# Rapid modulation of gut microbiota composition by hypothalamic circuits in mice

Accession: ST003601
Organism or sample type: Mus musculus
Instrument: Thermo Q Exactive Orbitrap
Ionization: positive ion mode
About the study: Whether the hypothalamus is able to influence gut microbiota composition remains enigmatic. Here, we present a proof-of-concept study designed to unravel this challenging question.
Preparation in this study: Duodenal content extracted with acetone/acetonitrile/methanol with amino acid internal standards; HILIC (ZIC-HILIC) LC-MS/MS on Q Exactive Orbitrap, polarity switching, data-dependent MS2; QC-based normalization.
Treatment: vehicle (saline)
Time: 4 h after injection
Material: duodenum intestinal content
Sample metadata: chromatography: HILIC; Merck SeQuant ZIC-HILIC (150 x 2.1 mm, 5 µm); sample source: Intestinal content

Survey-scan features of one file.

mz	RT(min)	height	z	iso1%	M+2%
80.948	15.71	3.5e4	-	-	-
584.340	15.76	1.5e5	1	26	-
255.145	15.81	1.2e6	-	-	-
345.224	15.81	1.5e5	-	-	-
374.239	15.81	1.5e5	-	-	-
653.350	15.81	8.9e4	-	-	-
264.144	15.81	6.8e4	-	-	-
440.225	15.81	5.4e4	-	-	-
151.035	15.87	1.2e6	1	5	16
347.228	15.87	6.3e5	1	17	-
388.255	15.87	3.5e5	-	-	-
228.128	15.87	1.6e5	-	-	-
152.036	15.87	1.5e5	-	-	-
414.271	15.87	1.1e5	-	-	-
371.239	15.87	7.1e4	-	-	-
167.048	15.87	5.8e4	-	-	-
123.040	15.87	5.1e4	-	-	-
166.098	15.87	5.0e4	-	-	-
166.052	15.87	4.2e4	-	-	-
170.041	15.87	3.5e4	-	-	-
104.071	15.92	1.6e6	-	-	-
114.098	15.92	2.7e5	-	-	-
70.065	15.92	1.9e5	-	-	-
107.967	15.92	1.6e5	-	-	-
215.139	15.92	8.6e4	-	-	-
168.025	15.92	6.2e4	-	-	-
377.196	15.92	5.7e4	-	-	-
110.008	15.92	5.3e4	-	-	-
136.043	15.92	4.6e4	-	-	-
154.072	15.92	4.2e4	-	-	-
123.055	15.97	8.8e5	-	-	-
271.152	15.97	8.8e5	2	27	-
114.062	15.97	8.4e5	-	-	-
541.298	15.97	4.1e5	1	23	-
418.265	15.97	3.6e5	-	-	-
280.673	15.97	1.8e5	-	-	-
435.235	15.97	8.1e4	-	-	-
95.024	15.97	3.6e4	-	-	-
92.110	15.97	3.5e4	-	-	-
142.948	15.97	3.4e4	-	-	-
75.057	16.03	1.3e5	-	-	-
146.060	16.03	3.3e4	-	-	-
259.086	16.08	1.2e6	-	-	-
114.062	16.08	7.0e5	-	-	-
114.100	16.08	2.1e5	-	-	-
110.060	16.08	1.0e5	-	-	-
175.117	16.08	6.2e4	-	-	-
324.166	16.08	5.9e4	-	-	-
343.234	16.08	4.0e4	-	-	-
172.108	16.08	3.4e4	-	-	-
164.085	16.13	1.1e6	-	-	-
79.990	16.13	8.3e5	-	-	-
157.074	16.13	7.9e5	-	-	-
62.060	16.13	7.8e5	-	-	-
84.057	16.13	4.7e5	-	-	-
164.091	16.13	3.7e5	-	-	-
121.065	16.13	3.5e5	1	11	-
311.146	16.13	3.5e5	-	-	-
320.157	16.13	2.7e5	-	-	-
294.217	16.13	2.3e5	-	-	-
200.041	16.13	2.2e5	-	-	-
375.234	16.13	2.0e5	-	-	-
333.128	16.13	1.8e5	-	-	-
256.001	16.13	1.5e5	-	-	-
331.209	16.13	1.4e5	-	-	-
205.119	16.13	1.3e5	-	-	-
224.052	16.13	1.2e5	-	-	-
339.143	16.13	1.1e5	-	-	-
78.046	16.13	1.1e5	-	-	-
121.084	16.13	1.0e5	-	-	-
111.044	16.13	1.0e5	-	-	-
82.053	16.13	9.3e4	-	-	-
194.033	16.13	8.8e4	-	-	-
226.118	16.13	8.4e4	-	-	-
167.092	16.13	8.0e4	-	-	-
492.242	16.13	5.3e4	-	-	-
126.091	16.13	5.3e4	-	-	-
144.138	16.13	4.9e4	-	-	-
138.066	16.13	4.8e4	-	-	-
150.128	16.13	4.3e4	-	-	-
126.128	16.13	4.2e4	-	-	-
219.134	16.13	4.1e4	-	-	-
159.124	16.13	3.8e4	-	-	-
141.048	16.13	3.6e4	-	-	-
90.032	16.13	3.3e4	-	-	-
137.046	16.19	1.2e6	-	-	-
122.084	16.19	1.1e6	-	-	-
187.070	16.19	6.2e5	-	-	-
147.076	16.19	6.1e5	1	6	14
111.055	16.19	5.7e5	-	-	-
83.058	16.19	3.9e5	-	-	-
118.066	16.19	3.5e5	-	-	-
306.159	16.19	3.5e5	-	-	-
148.097	16.19	2.7e5	-	-	-
317.218	16.19	2.3e5	-	-	-
269.135	16.19	2.0e5	-	-	-
93.045	16.19	1.5e5	-	-	-
180.102	16.19	1.3e5	-	-	-
342.139	16.19	1.2e5	-	-	-
156.129	16.19	1.2e5	-	-	-
190.107	16.19	9.9e4	-	-	-
231.170	16.19	9.3e4	-	-	-
365.065	16.19	7.6e4	-	-	-
167.083	16.19	6.6e4	-	-	-
201.123	16.19	6.1e4	-	-	-
210.112	16.19	6.0e4	-	-	-
127.050	16.19	4.1e4	-	-	-
168.113	16.19	3.4e4	-	-	-
89.107	16.19	3.3e4	-	-	-
409.244	16.24	2.6e5	-	-	-
249.145	16.24	8.8e4	-	-	-
123.099	16.24	5.0e4	-	-	-
81.025	16.24	4.7e4	-	-	-
156.102	16.24	3.5e4	-	-	-
156.593	16.24	3.4e4	-	-	-
274.212	16.29	1.4e5	-	-	-
208.181	16.29	1.4e5	-	-	-
349.190	16.29	1.1e5	-	-	-
209.052	16.29	1.0e5	-	-	-
124.076	16.29	7.6e4	-	-	-
497.282	16.29	6.9e4	-	-	-
124.087	16.35	5.6e5	1	7	-
84.057	16.35	4.6e5	-	-	-
67.042	16.35	4.0e5	-	-	-
107.967	16.35	1.8e5	-	-	-
345.224	16.35	1.4e5	-	-	-
114.077	16.35	7.8e4	-	-	-
279.168	16.35	5.5e4	-	-	-
186.087	16.35	3.3e4	-	-	-
161.128	16.40	4.7e5	-	-	-
253.129	16.40	1.4e5	-	-	-
155.081	16.40	7.0e4	-	-	-
150.091	16.40	4.4e4	-	-	-
347.229	16.45	3.7e5	-	-	-
115.072	16.45	8.3e4	-	-	-
349.230	16.51	1.4e6	-	-	-
489.115	16.51	1.1e6	1	14	-
197.101	16.51	9.1e5	1	5	-
79.990	16.51	9.1e5	-	-	-
130.097	16.51	4.3e5	-	-	-
158.092	16.51	2.6e5	-	-	-
288.178	16.51	2.5e5	-	-	-
303.202	16.51	2.3e5	-	-	-
70.065	16.51	1.9e5	-	-	-
371.212	16.51	1.9e5	-	-	-
184.144	16.51	1.4e5	-	-	-
127.033	16.51	1.2e5	-	-	-
275.043	16.51	1.2e5	-	-	-
358.185	16.51	1.2e5	-	-	-
212.139	16.51	7.7e4	-	-	-
213.075	16.51	6.4e4	-	-	-
170.117	16.51	4.7e4	-	-	-
136.043	16.51	4.3e4	-	-	-
396.310	16.51	4.2e4	-	-	-
127.061	16.51	3.7e4	-	-	-
156.072	16.56	4.1e5	-	-	-
375.234	16.56	2.4e5	-	-	-
195.088	16.56	3.5e4	-	-	-
278.153	16.61	1.8e5	-	-	-
361.198	16.61	1.3e5	-	-	-
219.083	16.61	9.4e4	-	-	-
511.096	16.61	9.0e4	-	-	-
84.066	16.61	7.8e4	-	-	-
191.139	16.61	7.4e4	-	-	-
260.097	16.61	6.7e4	-	-	-
282.078	16.61	5.7e4	-	-	-
95.064	16.61	5.5e4	-	-	-
149.071	16.61	3.4e4	-	-	-
170.092	16.67	1.3e6	1	5	-
274.187	16.67	1.1e6	1	12	-
241.129	16.67	1.2e5	-	-	-
257.124	16.72	1.2e6	1	9	-
246.181	16.72	7.4e5	-	-	-
338.182	16.72	2.5e5	-	-	-
114.100	16.72	1.9e5	-	-	-
83.081	16.72	1.4e5	-	-	-
181.133	16.72	1.2e5	-	-	-
199.132	16.72	1.1e5	-	-	-
139.095	16.72	4.5e4	-	-	-
128.143	16.72	4.3e4	-	-	-
126.102	16.72	3.9e4	-	-	-
227.125	16.78	1.7e6	-	-	-
123.055	16.78	9.3e5	-	-	-
79.990	16.78	7.8e5	-	-	-
268.104	16.78	5.7e5	-	-	-
317.218	16.78	3.4e5	-	-	-
114.034	16.78	1.8e5	-	-	-
285.665	16.78	1.2e5	-	-	-
249.095	16.78	1.1e5	-	-	-
199.975	16.78	8.0e4	-	-	-
242.150	16.78	6.6e4	-	-	-
424.740	16.78	4.8e4	-	-	-
570.324	16.83	9.7e5	1	28	8
347.228	16.83	3.1e5	-	-	-
333.192	16.83	9.2e4	-	-	-
285.119	16.83	8.4e4	-	-	-
186.124	16.83	7.5e4	-	-	-
592.306	16.83	6.9e4	-	-	-
144.138	16.83	4.0e4	-	-	-
95.056	16.83	3.8e4	-	-	-
